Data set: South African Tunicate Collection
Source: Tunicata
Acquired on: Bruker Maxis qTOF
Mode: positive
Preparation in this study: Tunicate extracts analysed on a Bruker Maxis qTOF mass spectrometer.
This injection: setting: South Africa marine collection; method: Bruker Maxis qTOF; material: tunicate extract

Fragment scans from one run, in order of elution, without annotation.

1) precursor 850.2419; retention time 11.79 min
++++, > 60 %: 355.097, 371.129
+++, 25–60 %: 285.032, 356.099, 359.053, 445.153
++, 5–25 %: 149.055, 223.079, 267.018, 281.072, 299.084, 300.083, 341.039, 357.102, 372.130, 373.121, 429.124, 446.151

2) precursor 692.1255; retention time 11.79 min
++++, > 60 %: 684.860, 689.559, 690.523
+++, 25–60 %: 117.099, 165.117, 175.147, 233.191, 286.864, 286.891, 310.157, 337.142, 347.223, 524.365, 688.454, 689.252, 689.529, 689.679, 690.041

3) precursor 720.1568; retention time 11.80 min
++++, > 60 %: 175.145, 207.077, 313.254, 359.932, 467.379, 490.369, 491.332, 516.375, 519.362, 548.387, 661.506, 680.988, 696.507, 716.526, 716.859, 717.546, 718.219
+++, 25–60 %: 461.331

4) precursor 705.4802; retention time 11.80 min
++++, > 60 %: 267.857, 275.881, 277.214, 315.889, 326.245, 345.253, 351.257, 410.287, 410.785, 468.318, 526.873, 628.120, 677.515, 701.101, 701.922, 703.506, 703.555, 703.885

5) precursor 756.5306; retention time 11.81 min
++++, > 60 %: 320.173, 696.570, 712.438
+++, 25–60 %: 274.167, 321.177, 584.438, 711.432
++, 5–25 %: 225.058, 246.167, 292.174, 299.085, 302.163, 355.097, 472.304, 585.440, 644.458, 697.581, 713.436

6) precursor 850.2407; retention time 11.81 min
++++, > 60 %: 355.098, 371.131, 445.155
+++, 25–60 %: 285.029, 297.109, 299.082, 356.099, 357.095, 359.055, 446.156, 848.619
++, 5–25 %: 223.080, 225.058, 285.060, 341.043, 372.136, 429.119, 505.154

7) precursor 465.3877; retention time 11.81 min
++++, > 60 %: 259.211, 463.286, 463.342, 463.412

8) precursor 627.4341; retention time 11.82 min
++++, > 60 %: 186.140, 247.848, 254.196, 287.214, 302.227, 306.240, 340.386, 368.808, 383.294, 438.315, 505.370, 607.634, 620.145, 621.459, 623.550, 624.467, 625.451, 625.555

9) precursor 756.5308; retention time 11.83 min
++++, > 60 %: 320.176
+++, 25–60 %: 644.466, 696.570
++, 5–25 %: 256.156, 274.166, 292.176, 299.084, 302.166, 317.197, 321.179, 359.058, 472.307, 473.315, 584.439, 645.464, 697.572, 711.438, 712.434

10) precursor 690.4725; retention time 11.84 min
++++, > 60 %: 155.028, 157.130, 210.131, 219.177, 233.189, 237.189, 309.706, 339.237, 365.258, 389.295, 410.310, 447.849, 506.379, 577.437, 640.459, 686.847, 687.506, 688.546

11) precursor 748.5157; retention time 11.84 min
++++, > 60 %: 709.432
+++, 25–60 %: 710.438, 711.435
++, 5–25 %: 320.170, 554.451, 661.528, 688.555, 689.580, 693.407, 712.428, 745.593
+, ≤ 5 %: 200.108, 256.168, 321.174, 424.289, 575.387, 576.428, 667.580

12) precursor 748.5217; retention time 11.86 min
++++, > 60 %: 709.408
+++, 25–60 %: 710.413, 711.411
++, 5–25 %: 210.084, 223.111, 228.094, 269.103, 274.146, 320.165, 424.292, 576.409, 661.485, 667.555, 687.504, 688.543, 689.538, 694.380, 712.411
